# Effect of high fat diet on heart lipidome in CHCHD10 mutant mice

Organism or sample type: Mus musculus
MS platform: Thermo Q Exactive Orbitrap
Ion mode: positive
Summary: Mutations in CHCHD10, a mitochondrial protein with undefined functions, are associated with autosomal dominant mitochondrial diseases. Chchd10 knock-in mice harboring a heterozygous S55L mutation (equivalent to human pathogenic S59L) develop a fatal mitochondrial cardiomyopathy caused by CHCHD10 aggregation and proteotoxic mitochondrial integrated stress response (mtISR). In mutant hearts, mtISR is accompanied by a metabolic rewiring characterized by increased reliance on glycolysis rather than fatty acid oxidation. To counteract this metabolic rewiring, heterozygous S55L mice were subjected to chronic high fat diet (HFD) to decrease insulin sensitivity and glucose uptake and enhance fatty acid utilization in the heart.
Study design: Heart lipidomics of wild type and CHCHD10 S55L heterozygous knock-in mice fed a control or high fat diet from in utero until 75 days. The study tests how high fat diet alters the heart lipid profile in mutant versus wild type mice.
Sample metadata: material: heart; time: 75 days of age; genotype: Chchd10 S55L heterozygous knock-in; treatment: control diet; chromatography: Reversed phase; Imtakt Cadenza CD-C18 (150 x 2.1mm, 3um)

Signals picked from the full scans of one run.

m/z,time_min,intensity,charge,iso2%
776.6770,22.06,3.5e5,-,-
762.6590,22.06,3.0e5,-,-
906.2583,22.08,6.0e6,1,74
711.5527,22.08,3.6e6,1,14
1028.7885,22.08,1.9e6,1,33
804.6827,22.08,1.6e6,1,26
575.5035,22.08,1.3e6,1,-
601.5185,22.08,8.9e5,1,-
678.6031,22.08,5.7e5,-,-
790.6906,22.08,5.2e5,1,-
884.7081,22.08,4.2e5,1,-
550.5555,22.08,3.6e5,-,-
721.6079,22.08,3.3e5,-,-
367.3202,22.10,4.6e6,1,-
774.3557,22.10,1.1e6,1,-
756.5352,22.10,5.0e5,-,-
704.5065,22.10,3.0e5,-,-
619.5271,22.12,4.4e6,1,9
732.6131,22.12,2.3e6,1,19
649.5751,22.12,2.1e6,1,11
730.5186,22.12,7.3e5,1,-
635.5000,22.12,5.8e5,1,-
841.6865,22.12,5.3e5,-,-
679.5619,22.12,4.8e5,-,-
682.6334,22.12,4.2e5,1,-
547.4719,22.12,3.7e5,-,-
758.3822,22.12,3.7e5,-,-
579.5345,22.14,4.8e6,1,-
661.5160,22.14,3.4e6,1,13
623.5609,22.14,2.8e6,1,12
753.4272,22.14,2.2e6,1,-
814.6874,22.14,3.8e5,-,-
664.9448,22.14,3.1e5,-,-
313.2732,22.16,5.5e6,1,-
603.5323,22.16,5.4e6,1,-
589.5551,22.16,3.1e6,1,10
657.5787,22.16,2.0e6,1,-
706.6803,22.16,1.7e6,1,-
612.6071,22.16,1.3e6,1,-
674.6061,22.16,1.0e6,1,-
578.5210,22.16,8.8e5,-,-
597.5441,22.16,5.2e5,-,-
817.6520,22.16,3.2e5,-,-
911.7299,22.16,3.1e5,-,-
749.7484,22.18,5.9e6,1,11
607.5661,22.18,4.7e6,1,11
735.7326,22.18,3.9e6,1,-
686.5839,22.18,3.8e6,1,20
537.5232,22.18,3.2e6,1,8
692.6649,22.18,2.6e6,1,-
598.5767,22.18,1.8e6,1,-
555.5344,22.18,1.6e6,1,-
624.5929,22.18,1.2e6,1,-
722.7200,22.18,6.5e5,-,-
610.6118,22.18,6.5e5,1,-
755.5889,22.18,5.0e5,-,-
756.6145,22.18,3.0e5,-,-
684.6496,22.18,3.0e5,-,-
619.5063,22.18,2.7e5,1,-
692.6183,22.20,5.0e6,1,12
697.5738,22.20,9.7e5,1,-
894.6915,22.20,5.1e5,1,-
872.7091,22.21,6.9e6,1,17
846.6936,22.21,4.0e6,1,18
654.6380,22.21,1.1e6,1,-
264.2681,22.21,8.5e5,-,-
786.6376,22.21,6.9e5,1,-
760.6206,22.21,5.1e5,-,-
780.6695,22.21,4.7e5,1,-
674.6435,22.21,4.6e5,1,-
282.2787,22.21,4.4e5,-,-
365.3047,22.21,2.8e5,-,-
723.7328,22.23,6.2e6,1,14
709.7172,22.23,4.3e6,1,12
668.5815,22.23,3.9e6,1,-
660.5684,22.23,3.0e6,1,-
666.6490,22.23,2.3e6,1,-
586.5916,22.23,2.1e6,1,13
680.6648,22.23,1.5e6,1,-
642.5665,22.23,7.7e5,1,-
922.7242,22.23,4.8e5,1,-
754.6539,22.23,4.7e5,1,-
672.5921,22.23,4.0e5,-,-
387.2889,22.23,3.3e5,-,-
673.5375,22.23,3.2e5,-,-
695.6992,22.25,1.2e6,1,-
580.6024,22.25,9.6e5,1,-
809.7022,22.25,6.2e5,-,-
369.3360,22.25,4.0e5,-,-
826.7104,22.25,3.9e5,-,-
843.7319,22.29,2.1e6,1,16
788.6506,22.29,3.0e5,1,-
694.5973,22.31,4.7e6,1,11
824.6547,22.31,3.2e6,1,19
699.5526,22.31,4.6e5,-,-
867.7050,22.31,3.9e5,-,-
716.6188,22.31,3.1e5,-,-
846.6360,22.31,2.9e5,1,-
721.6159,22.33,7.8e5,1,-
898.7245,22.33,5.6e5,1,-
981.2782,22.35,2.1e6,1,49
749.5476,22.35,1.8e6,-,-
771.6031,22.35,6.5e5,1,-
765.5225,22.35,4.8e5,1,-
679.5639,22.35,3.0e5,-,-
850.7110,22.35,2.9e5,1,-
980.2778,22.37,2.1e6,-,-
768.6708,22.37,8.5e5,1,-
827.7118,22.37,5.4e5,-,-
982.7838,22.37,3.3e5,-,-
571.4726,22.37,2.7e5,-,-
794.6869,22.39,9.1e5,1,18
626.5903,22.39,8.2e5,1,39
718.6344,22.39,8.2e5,1,-
835.7188,22.39,6.1e5,-,-
1035.7596,22.39,5.5e5,1,56
793.5560,22.39,3.9e5,-,-
621.4873,22.39,2.8e5,-,-
597.4877,22.41,5.4e6,1,-
651.6474,22.41,5.0e6,1,-
830.6624,22.41,2.4e6,1,15
654.6027,22.41,2.4e6,1,-
1030.8051,22.41,1.6e6,1,32
680.6180,22.41,1.5e6,1,-
674.6076,22.41,9.2e5,1,-
812.6964,22.41,7.4e5,-,-
758.6275,22.41,7.2e5,1,-
905.7621,22.41,7.0e5,-,-
676.6590,22.41,6.7e5,1,-
930.7736,22.41,6.3e5,1,-
659.5589,22.41,3.6e5,-,-
1014.7873,22.41,3.6e5,-,-
1008.7993,22.41,3.1e5,-,-
876.7266,22.41,2.9e5,1,-
662.6438,22.43,4.5e6,1,13
633.5814,22.43,1.9e6,1,-
650.6087,22.43,7.7e5,1,-
906.7729,22.43,7.1e5,-,-
1004.7896,22.43,6.4e5,1,-
646.6114,22.43,5.8e5,1,-
1061.7752,22.43,4.7e5,1,-
854.7332,22.43,3.9e5,-,-
391.3204,22.43,3.2e5,-,-
744.6482,22.43,3.0e5,-,-
838.6715,22.43,2.9e5,-,-
839.6718,22.43,2.8e5,-,-
616.5764,22.43,2.8e5,-,-
819.6251,22.45,5.9e6,1,21
668.6540,22.45,3.4e6,1,14
835.5990,22.45,2.6e6,1,20
1056.8200,22.45,2.6e6,1,-
841.6809,22.45,1.6e6,1,-
856.7162,22.45,5.0e5,-,-
660.9527,22.45,3.8e5,-,-
389.3044,22.45,3.7e5,-,-
788.8942,22.45,3.2e5,-,-
797.6432,22.47,3.5e6,-,-
644.6339,22.47,2.7e6,1,14
613.5710,22.47,2.2e6,-,-
437.3619,22.47,7.1e5,-,-
619.5672,22.47,5.7e5,1,-
828.7182,22.47,2.7e5,-,-
658.6107,22.49,4.4e6,1,-
723.7323,22.49,3.2e6,1,23
1170.8509,22.49,1.7e6,1,33
627.5351,22.49,1.1e6,-,-
674.5840,22.49,6.0e5,-,-
698.6640,22.49,2.9e5,-,-
608.6697,22.51,4.5e6,1,12
737.7483,22.51,3.7e6,1,14
713.5688,22.51,1.6e6,1,-
834.7174,22.51,9.3e5,-,-
661.5378,22.51,9.2e5,-,-
823.7156,22.51,6.7e5,-,-
917.7121,22.51,4.5e5,-,-
769.5559,22.51,3.9e5,-,-
724.6452,22.53,4.0e6,1,-
687.5523,22.53,3.3e6,1,9
720.6133,22.53,2.8e6,1,-
680.6649,22.53,1.8e6,1,-
703.5256,22.53,1.7e6,1,-
750.6601,22.53,1.5e6,1,-
600.6061,22.53,1.4e6,1,-
1058.8190,22.53,1.1e6,1,-
698.6277,22.53,1.1e6,-,-
700.6236,22.53,9.9e5,1,-
411.3467,22.53,9.1e5,1,-
796.6325,22.53,7.9e5,-,-
729.5420,22.53,7.3e5,1,-
818.7201,22.53,6.1e5,-,-
523.4723,22.53,5.4e5,-,-
695.6807,22.53,5.1e5,-,-
521.4563,22.53,4.8e5,-,-
264.2680,22.53,4.5e5,-,-
677.5105,22.53,4.4e5,-,-
752.6747,22.55,6.6e6,1,16
647.4585,22.55,6.4e6,1,9
577.5192,22.55,6.0e6,1,-
738.6595,22.55,3.2e6,1,-
792.7056,22.55,2.9e6,1,23
